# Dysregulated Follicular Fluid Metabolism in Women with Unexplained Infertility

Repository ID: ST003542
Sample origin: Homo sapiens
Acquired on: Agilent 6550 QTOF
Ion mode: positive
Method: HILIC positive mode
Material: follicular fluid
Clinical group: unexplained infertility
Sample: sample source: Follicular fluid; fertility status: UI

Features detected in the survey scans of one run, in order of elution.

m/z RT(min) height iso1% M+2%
690.389 6.83 9.1e3 37 -
689.359 6.83 9.0e3 - -
596.340 6.83 8.7e3 - -
732.399 6.83 8.4e3 - -
746.382 6.83 8.2e3 - -
649.365 6.83 8.1e3 - -
687.342 6.83 7.6e3 - -
560.314 6.83 7.6e3 - -
730.385 6.83 7.5e3 - -
635.352 6.83 7.4e3 - -
789.423 6.83 7.3e3 - -
704.403 6.83 7.3e3 - -
639.381 6.83 7.2e3 - -
633.367 6.83 7.2e3 - -
465.280 6.83 7.2e3 - -
761.426 6.83 7.1e3 - -
701.357 6.83 7.0e3 - -
702.388 6.83 7.0e3 - -
536.317 6.83 6.8e3 - -
101.106 6.83 6.7e3 - -
651.382 6.83 6.7e3 - -
455.296 6.83 6.6e3 - -
550.331 6.83 6.3e3 - -
217.167 6.83 6.3e3 - -
744.399 6.83 6.3e3 - -
716.402 6.83 6.0e3 - -
703.339 6.83 6.0e3 - -
621.369 6.83 5.9e3 - -
169.143 6.83 5.8e3 - -
775.440 6.83 5.8e3 - -
803.438 6.83 5.6e3 - -
760.396 6.83 5.6e3 - -
645.365 6.83 5.2e3 48 -
692.405 6.83 5.1e3 - -
607.355 6.83 5.0e3 - -
773.425 6.83 4.9e3 - -
559.512 6.83 4.7e3 - -
481.276 6.83 4.7e3 - -
720.403 6.83 4.6e3 - -
128.117 6.83 4.6e3 - -
710.418 6.83 4.5e3 - -
574.331 6.83 4.5e3 - -
549.306 6.83 4.5e3 - -
787.440 6.83 4.4e3 - -
524.315 6.83 4.2e3 - -
667.379 6.83 4.1e3 - -
703.382 6.83 4.1e3 - -
460.217 6.83 4.1e3 - -
453.281 6.83 4.1e3 - -
801.427 6.83 4.1e3 - -
832.466 6.83 4.0e3 - -
663.379 6.83 4.0e3 - -
158.126 6.83 4.0e3 - -
678.392 6.83 3.9e3 - -
608.344 6.83 3.9e3 - -
747.443 6.83 3.9e3 - -
552.314 6.83 3.9e3 - -
531.254 6.83 3.9e3 - -
722.420 6.83 3.8e3 - -
708.401 6.83 3.8e3 - -
275.092 6.83 3.8e3 - -
417.175 6.83 3.6e3 - -
594.359 6.83 3.5e3 - -
763.443 6.83 3.5e3 - -
846.477 6.83 3.5e3 - -
539.319 6.83 3.2e3 - -
156.147 6.83 3.0e3 - -
844.464 6.83 2.9e3 - -
734.420 6.83 2.9e3 - -
858.477 6.83 2.8e3 - -
522.294 6.83 2.5e3 - -
294.152 6.90 9.2e3 - -
172.132 6.90 9.2e3 - -
242.282 6.90 8.1e3 - -
631.351 6.90 7.4e3 - -
479.294 6.90 5.9e3 - -
135.046 6.90 5.7e3 - -
605.372 6.90 4.2e3 - -
635.382 6.90 3.6e3 - -
650.391 6.90 3.3e3 - -
579.357 6.90 3.3e3 - -
603.355 6.90 2.8e3 - -
510.336 6.90 2.3e3 - -
210.088 6.96 4.3e3 - -
332.160 6.96 3.0e3 - -
676.408 7.04 3.3e3 - -
735.445 7.04 2.7e3 - -
114.065 7.09 9.2e3 - -
219.081 7.09 8.6e3 - -
552.346 7.09 6.1e3 35 -
682.421 7.09 5.8e3 - -
623.381 7.09 5.4e3 50 -
652.405 7.09 4.7e3 - -
694.420 7.09 4.6e3 - -
308.214 7.09 4.4e3 - -
481.311 7.09 3.9e3 - -
581.360 7.09 3.7e3 - -
782.484 7.09 3.6e3 - -
765.458 7.09 3.3e3 - -
737.459 7.09 3.2e3 - -
